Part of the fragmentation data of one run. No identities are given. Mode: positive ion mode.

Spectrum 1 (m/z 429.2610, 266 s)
  108.0570/74
  134.9866/92
  141.0851/94
  179.0707/98
  185.1024/74
  187.1523/102
  223.1494/82
  295.2152/88
  311.1885/84
  317.1208/76
  383.8237/74
  427.2421/135
  427.3311/74
  429.2603/1000

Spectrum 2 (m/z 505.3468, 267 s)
  161.0957/93
  163.1170/86
  230.8191/84
  289.1761/208
  295.1348/73
  391.2576/78
  446.8514/76
  448.3526/87
  485.3196/84
  487.3367/82
  491.3620/113
  502.3029/162
  503.3400/357
  505.3495/1000

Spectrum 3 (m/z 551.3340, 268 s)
  80.9453/86
  121.1009/104
  223.1663/89
  225.0629/77
  293.2175/84
  309.1674/77
  323.1229/84
  438.1358/86
  487.3862/123
  491.4017/99
  512.2937/96
  531.2178/84
  549.3758/158
  551.3375/1000

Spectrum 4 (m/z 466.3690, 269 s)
  99.0814/233
  175.1141/276
  189.1642/163
  203.1782/213
  289.2149/176
  337.1958/173
  371.2680/183
  385.3192/156
  411.3252/329
  412.3299/213
  429.3352/1000
  430.3446/402
  447.3513/422
  448.3507/582

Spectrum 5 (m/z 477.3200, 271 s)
  151.1495/55
  158.0339/58
  175.1432/54
  223.1727/83
  261.2200/106
  289.1742/86
  351.1964/64
  365.1827/73
  366.1004/54
  407.2135/64
  417.3525/58
  432.1544/60
  475.2956/97
  477.3184/1000

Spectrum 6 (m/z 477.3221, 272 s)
  159.1200/163
  237.1103/113
  277.2132/122
  288.2012/130
  289.1777/210
  299.1314/130
  337.2142/122
  343.2570/127
  399.3351/108
  425.1490/108
  443.3105/124
  461.2889/135
  475.3022/298
  477.3203/1000

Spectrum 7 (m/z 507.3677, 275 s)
  237.1510/136
  247.1648/80
  260.1666/80
  289.1760/486
  303.1833/98
  337.1631/116
  427.3719/86
  462.3609/102
  471.3581/124
  489.3600/148
  504.3441/162
  505.3519/1000
  505.4670/88
  507.3724/772

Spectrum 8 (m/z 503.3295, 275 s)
  161.1337/158
  189.1165/123
  269.2259/106
  289.1774/493
  290.1998/125
  297.1361/144
  317.2072/116
  335.2232/116
  399.3243/109
  431.2725/158
  487.2585/139
  501.2626/215
  501.3246/750
  503.3343/1000

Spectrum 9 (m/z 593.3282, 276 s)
  180.1046/307
  261.1146/77
  299.1394/94
  301.1556/1000
  302.1562/141
  303.1695/194
  305.1905/192
  325.1721/79
  373.2442/90
  463.1654/85
  466.2626/87
  507.3592/83
  537.3224/94
  590.2396/79

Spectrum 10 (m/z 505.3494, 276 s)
  289.1777/501
  290.1789/141
  317.2122/105
  325.2118/77
  335.1985/111
  350.1641/105
  373.2899/79
  405.3485/85
  431.1618/77
  471.3437/119
  487.3402/104
  502.3262/81
  503.3292/663
  505.3550/1000

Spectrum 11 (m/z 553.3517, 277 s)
  151.1120/111
  205.2023/119
  211.0640/131
  311.1212/157
  321.2357/101
  351.1417/104
  414.9553/99
  462.3509/121
  517.3644/99
  518.4080/114
  537.7488/111
  550.3752/187
  550.6130/116
  553.3483/1000

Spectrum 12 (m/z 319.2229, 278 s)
  95.0425/90
  105.0655/73
  119.0874/80
  137.0635/65
  155.0034/75
  167.1055/122
  211.0849/75
  219.1404/70
  246.3001/73
  277.1424/70
  299.1340/107
  308.2387/88
  317.2168/70
  319.2261/1000

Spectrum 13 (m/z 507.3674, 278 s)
  135.0799/131
  171.1064/153
  251.0302/128
  289.1779/259
  290.1872/131
  365.1914/214
  371.1804/204
  469.3302/176
  470.3640/137
  489.3512/160
  504.3436/131
  505.3120/281
  505.3499/696
  507.3638/1000

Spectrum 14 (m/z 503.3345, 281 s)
  178.1641/56
  193.1244/61
  213.1598/69
  216.0871/64
  218.0046/56
  245.1941/60
  289.1800/99
  314.2102/55
  333.2060/68
  337.2383/103
  459.3535/57
  464.3704/73
  501.3216/1000
  503.3348/819

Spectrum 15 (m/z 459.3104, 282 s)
  165.0900/212
  173.1201/109
  321.2603/123
  379.2960/156
  403.2922/101
  409.3172/158
  410.2711/170
  416.0945/109
  421.3342/101
  443.2691/119
  445.3609/185
  457.2233/175
  457.2957/464
  459.3079/1000

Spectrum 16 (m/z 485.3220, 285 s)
  161.1304/94
  203.1442/70
  293.2171/72
  297.2224/60
  407.3090/65
  409.9532/82
  423.2597/69
  429.3399/65
  447.3504/167
  448.3480/60
  464.3431/75
  469.3301/78
  483.3102/305
  485.3213/1000

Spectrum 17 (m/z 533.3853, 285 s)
  149.1338/154
  289.1749/341
  307.1943/335
  317.2234/151
  345.2686/119
  381.2606/125
  389.2748/181
  434.2609/122
  458.3171/136
  523.3566/142
  530.3503/172
  531.2484/136
  531.3646/1000
  533.3801/380

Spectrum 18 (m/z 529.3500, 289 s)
  250.1240/89
  269.2160/82
  289.1786/492
  303.1072/125
  307.1906/978
  308.1927/125
  333.1989/102
  383.2773/107
  411.2619/83
  447.2048/118
  473.3573/94
  485.3347/100
  527.3305/368
  529.3487/1000

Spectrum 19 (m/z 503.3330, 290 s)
  227.1211/30
  283.1886/75
  289.1755/73
  290.1899/33
  295.2256/34
  317.2113/56
  319.2220/52
  339.2534/30
  423.2034/57
  453.2629/35
  459.2166/47
  501.3189/203
  501.3943/85
  503.3347/1000

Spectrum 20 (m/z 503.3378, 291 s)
  133.1000/49
  163.1477/42
  227.1255/30
  245.1525/45
  283.1884/179
  284.1848/26
  289.1831/28
  319.2291/70
  335.2225/25
  459.2294/27
  487.3332/29
  501.3224/94
  501.4016/34
  503.3352/1000

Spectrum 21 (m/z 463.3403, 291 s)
  241.1842/140
  295.2382/132
  299.2360/137
  343.2595/142
  401.3386/274
  411.3319/269
  413.3401/205
  427.3250/180
  429.3344/337
  431.3524/135
  445.3383/331
  461.2576/180
  461.3246/1000
  463.3377/521

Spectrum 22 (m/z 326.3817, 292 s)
  95.0877/77
  118.9622/62
  158.0154/45
  201.0584/36
  207.2234/46
  215.9305/44
  230.8634/46
  238.8780/36
  265.2567/55
  274.0913/52
  291.1184/51
  299.2380/62
  308.2223/38
  326.3800/1000

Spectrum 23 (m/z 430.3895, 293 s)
  81.0630/48
  130.0723/43
  132.9633/41
  153.1258/43
  195.1050/42
  259.1670/42
  277.2188/45
  278.2205/43
  311.2927/1000
  312.2985/98
  382.3494/60
  412.3425/46
  413.3332/48
  430.3922/562

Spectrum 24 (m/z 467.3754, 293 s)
  291.2356/296
  331.2639/293
  389.3391/436
  390.3436/283
  411.3275/296
  412.3250/366
  413.3455/1000
  414.3449/420
  429.3428/796
  430.3430/388
  431.3535/490
  447.3517/430
  449.3561/344
  465.3512/455

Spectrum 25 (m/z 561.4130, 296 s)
  199.0108/111
  263.1259/145
  267.0930/116
  302.0736/124
  320.1140/217
  520.2898/173
  521.2820/659
  522.2838/328
  539.2773/155
  543.3593/129
  558.3905/220
  559.3275/116
  559.3903/1000
  561.4105/936

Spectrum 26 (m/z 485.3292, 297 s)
  175.1496/313
  185.1313/336
  249.1835/355
  249.2186/313
  263.2372/645
  279.2308/433
  299.2603/553
  307.2339/401
  405.3233/355
  431.3476/313
  449.3550/576
  467.3700/936
  471.3402/489
  483.3064/1000

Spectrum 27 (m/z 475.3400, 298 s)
  144.0738/110
  155.1059/98
  207.9555/103
  225.0213/127
  241.1591/129
  319.2645/108
  367.2659/100
  377.2703/146
  455.3586/160
  456.7640/103
  457.3451/122
  459.3586/100
  473.3376/729
  475.3367/1000

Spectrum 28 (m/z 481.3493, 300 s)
  291.2303/56
  339.2536/155
  340.2540/34
  413.3402/37
  423.3528/34
  431.3513/46
  447.3491/44
  449.3597/28
  465.3569/57
  467.3704/31
  478.3677/28
  479.3337/74
  479.3768/144
  481.3529/1000

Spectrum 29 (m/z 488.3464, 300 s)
  155.1429/149
  279.2237/61
  291.2330/204
  300.2602/70
  341.2487/81
  413.3382/94
  431.3512/166
  432.3514/85
  467.3705/212
  471.3485/105
  472.3464/66
  485.3214/181
  486.3218/140
  488.3440/1000

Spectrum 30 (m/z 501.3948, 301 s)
  107.0857/209
  231.2152/164
  243.1781/187
  261.1884/187
  339.2674/223
  393.3000/214
  405.2923/170
  407.3342/176
  467.3621/206
  467.3875/337
  483.3847/284
  499.3067/173
  499.3899/301
  501.3882/1000

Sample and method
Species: Homo sapiens
Mass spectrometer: maXis
Preparation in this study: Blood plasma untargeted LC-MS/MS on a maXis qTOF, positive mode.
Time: 360 min after dosing
Material: blood plasma
Method: LC-MS/MS positive mode maXis
Clinical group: after antibiotics
Treatment: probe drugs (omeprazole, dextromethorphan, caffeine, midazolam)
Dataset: INN - Drug Metabolism Blood
Keywords: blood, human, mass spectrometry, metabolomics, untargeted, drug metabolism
